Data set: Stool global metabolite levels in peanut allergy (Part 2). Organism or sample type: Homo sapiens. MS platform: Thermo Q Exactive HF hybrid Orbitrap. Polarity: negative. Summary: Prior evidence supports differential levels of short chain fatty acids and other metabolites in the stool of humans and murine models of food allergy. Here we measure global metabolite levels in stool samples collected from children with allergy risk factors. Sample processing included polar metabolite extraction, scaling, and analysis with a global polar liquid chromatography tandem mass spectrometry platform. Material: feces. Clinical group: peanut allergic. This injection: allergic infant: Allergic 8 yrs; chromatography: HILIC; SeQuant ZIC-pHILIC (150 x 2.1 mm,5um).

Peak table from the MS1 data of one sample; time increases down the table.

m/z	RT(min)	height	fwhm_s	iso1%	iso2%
207.0503	0.05	1.2e5	11	-	-
89.2230	0.05	4.7e4	8	-	-
83.0240	0.08	2.2e5	7	-	-
179.0553	0.08	4.7e4	11	-	-
114.9890	0.08	4.4e4	9	-	-
131.0708	0.10	6.2e4	7	-	-
114.0188	0.10	4.4e4	14	-	-
124.0397	0.12	2.5e5	11	-	-
124.0007	0.12	2.1e5	5	-	-
128.9797	0.12	1.8e5	8	-	-
108.0057	0.12	1.5e5	8	-	-
135.0447	0.12	1.2e5	8	6	-
71.0127	0.12	1.0e5	12	-	-
199.0760	0.12	9.8e4	7	-	-
122.0241	0.12	9.3e4	8	-	-
168.9726	0.12	7.6e4	4	-	-
86.0237	0.12	7.6e4	12	-	-
94.0286	0.12	6.4e4	10	-	-
136.0396	0.12	5.6e4	14	-	-
127.0394	0.12	4.8e4	10	-	-
95.0239	0.12	4.7e4	8	-	-
123.0557	0.12	4.6e4	11	-	-
115.0756	0.14	3.1e5	17	-	-
161.0449	0.14	2.6e5	15	6	-
73.0284	0.14	2.4e5	8	-	-
85.0284	0.14	1.8e5	12	-	-
215.0093	0.14	1.8e5	10	9	-
151.0394	0.14	1.5e5	12	-	-
116.9277	0.14	1.2e5	48	-	-
102.0551	0.14	1.2e5	7	-	-
178.0869	0.14	1.1e5	6	-	-
165.0403	0.14	1.1e5	10	-	-
233.1546	0.14	1.1e5	18	-	-
114.0552	0.14	8.4e4	7	-	-
199.1698	0.14	8.4e4	24	-	-
281.2482	0.14	6.6e4	11	-	-
74.0236	0.14	5.9e4	10	-	-
239.0592	0.14	5.6e4	15	-	-
150.0554	0.14	5.4e4	11	-	-
85.9985	0.14	5.1e4	8	-	-
160.0610	0.14	4.9e4	8	-	-
162.0554	0.14	4.6e4	12	-	-
91.0180	0.16	8.2e4	14	-	-
113.9882	0.16	5.5e4	11	-	-
171.1384	0.19	1.9e5	19	9	-
129.0914	0.19	6.8e4	26	-	-
89.0085	0.22	2.8e5	8	-	-
93.0002	0.22	1.0e5	17	-	-
89.0386	0.24	2.7e5	5	-	-
89.0383	0.30	1.7e5	4	-	-
106.0401	0.32	2.6e5	11	-	-
92.0205	0.32	5.5e4	25	-	-
109.0399	0.35	7.0e4	9	-	-
83.0240	0.35	5.4e4	18	-	-
89.0083	0.37	1.2e5	6	-	-
89.0387	0.37	1.1e5	22	-	-
92.0243	0.41	4.6e4	62	-	-
129.0549	0.49	6.0e4	17	-	-
169.0977	0.51	5.6e4	110	-	-
91.0388	0.54	6.7e4	8	-	-
91.0388	0.69	5.4e4	6	-	-
93.0004	0.73	4.5e4	10	-	-
91.0388	0.82	4.7e4	7	-	-
89.0382	0.91	4.7e4	7	-	-
91.0389	0.93	5.2e4	12	-	-
89.0079	0.93	4.8e4	13	-	-
109.0398	0.95	4.6e4	5	-	-
89.0384	0.99	5.1e4	8	-	-
101.0234	0.99	4.7e4	25	-	-
106.0401	1.04	2.7e5	22	2	-
114.9354	1.10	5.1e4	49	-	-
89.0082	1.10	4.9e4	11	-	-
91.0388	1.19	6.0e4	65	-	-
129.0549	1.19	4.6e4	48	-	-
111.0190	1.21	6.9e4	17	-	-
89.0384	1.30	4.7e4	12	-	-
114.9354	1.32	4.9e4	13	-	-
89.0080	1.39	4.4e4	18	-	-
111.0191	1.53	5.3e4	82	-	-
80.0106	1.55	7.1e4	19	-	-
114.9354	1.62	5.3e4	14	-	-
129.0549	1.68	4.4e4	23	-	-
114.9353	1.73	4.9e4	8	-	-
334.8959	1.75	9.0e4	149	-	-
122.9666	1.79	2.7e5	132	-	-
116.9277	1.82	5.3e4	15	-	-
114.9354	1.82	5.3e4	18	-	-
166.9568	1.84	2.9e5	144	-	-
294.9034	1.88	1.5e5	142	-	-
93.0178	1.88	4.4e4	17	-	-
93.0003	1.91	5.0e4	99	-	-
89.0080	1.93	4.3e4	25	-	-
105.9350	1.95	4.8e4	18	-	-
400.8676	1.99	9.6e4	145	-	-
228.9316	2.06	2.7e5	137	-	-
116.0708	2.06	5.0e4	64	-	-
93.0178	2.08	4.6e4	25	-	-
98.9658	2.10	6.6e4	58	-	-
114.9353	2.15	5.2e4	12	-	-
272.9216	2.17	6.7e4	144	-	-
